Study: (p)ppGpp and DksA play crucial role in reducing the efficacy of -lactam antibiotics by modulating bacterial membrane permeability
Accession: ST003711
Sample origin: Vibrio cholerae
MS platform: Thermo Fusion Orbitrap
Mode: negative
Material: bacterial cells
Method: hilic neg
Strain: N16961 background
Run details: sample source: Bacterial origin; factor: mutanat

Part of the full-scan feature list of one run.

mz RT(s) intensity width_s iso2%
674.478 79 3.4e4 9 -
126.002 79 3.4e4 5 -
143.071 79 3.3e4 25 -
80.917 79 3.1e4 9 -
78.919 79 2.3e4 11 -
172.007 79 2.2e4 7 -
313.129 79 2.1e4 7 -
187.098 79 2.0e4 12 -
199.098 79 2.0e4 12 -
421.284 79 1.7e4 7 -
261.134 79 1.7e4 9 -
342.240 79 1.6e4 7 -
550.256 79 1.5e4 7 -
83.050 79 1.5e4 12 -
411.323 79 1.5e4 7 -
175.097 79 1.4e4 9 -
74.025 79 1.4e4 7 -
676.493 79 1.4e4 12 -
171.066 79 1.3e4 12 -
217.108 79 1.2e4 7 -
287.150 79 1.0e4 12 -
116.080 79 7.0e3 28 -
691.513 81 3.5e4 32 -
224.166 81 2.8e4 11 -
172.098 81 2.4e4 9 -
649.714 81 2.3e4 7 -
385.307 81 1.7e4 7 -
161.082 81 1.4e4 11 -
158.082 81 1.2e4 12 -
785.457 81 1.2e4 9 -
435.252 81 1.2e4 9 -
243.172 83 3.8e4 9 -
99.045 83 3.2e4 23 -
614.273 83 3.2e4 11 -
772.454 83 2.2e4 11 -
760.410 83 2.1e4 11 -
760.454 83 1.9e4 16 -
157.050 83 1.6e4 14 -
624.435 83 1.5e4 7 -
788.441 83 1.5e4 12 -
613.266 83 1.3e4 7 -
770.496 83 1.1e4 14 -
124.040 83 6.6e3 19 -
746.437 83 6.6e3 11 -
201.026 85 4.7e4 16 -
232.975 85 4.5e4 16 -
762.425 85 4.3e4 12 41
202.987 85 3.1e4 16 -
112.985 85 2.8e4 18 -
234.976 85 2.8e4 18 -
513.666 85 2.6e4 9 -
187.025 85 2.5e4 12 -
514.673 85 2.4e4 7 -
225.161 85 1.8e4 11 -
338.245 85 1.7e4 9 -
418.171 85 1.4e4 7 -
522.671 85 1.4e4 7 -
627.282 85 1.1e4 11 -
187.010 85 1.1e4 14 -
130.087 85 1.0e4 32 -
533.253 85 8.8e3 7 -
627.409 85 8.3e3 12 -
838.355 85 7.6e3 14 -
218.960 85 7.4e3 11 -
268.167 85 6.1e3 9 -
499.650 86 4.7e4 11 -
500.658 86 3.8e4 11 -
176.039 86 3.3e4 19 -
508.655 86 2.8e4 9 -
514.325 86 2.4e4 14 -
356.104 86 1.6e4 12 -
119.017 86 1.4e4 30 -
296.082 86 1.1e4 11 -
95.025 86 1.0e4 16 -
169.877 86 8.2e3 9 -
139.975 86 8.0e3 16 -
145.014 86 7.7e3 14 -
660.958 86 6.7e3 18 -
174.023 86 5.3e3 7 -
132.946 88 5.0e4 23 -
133.050 88 4.8e4 12 -
112.988 88 4.3e4 18 -
134.047 88 3.8e4 23 -
143.915 88 3.2e4 9 -
401.241 88 3.2e4 12 -
673.464 88 2.1e4 23 -
147.030 88 1.9e4 14 -
91.004 88 1.9e4 20 -
116.972 88 1.7e4 25 -
93.034 88 1.6e4 12 -
102.957 88 1.5e4 11 -
231.950 88 1.5e4 7 -
686.973 88 1.4e4 16 -
109.041 88 1.0e4 34 -
201.040 88 9.1e3 14 -
106.041 88 8.8e3 21 -
292.838 88 8.5e3 7 -
167.877 88 8.2e3 9 -
314.885 88 7.9e3 7 -
240.952 88 5.7e3 7 -
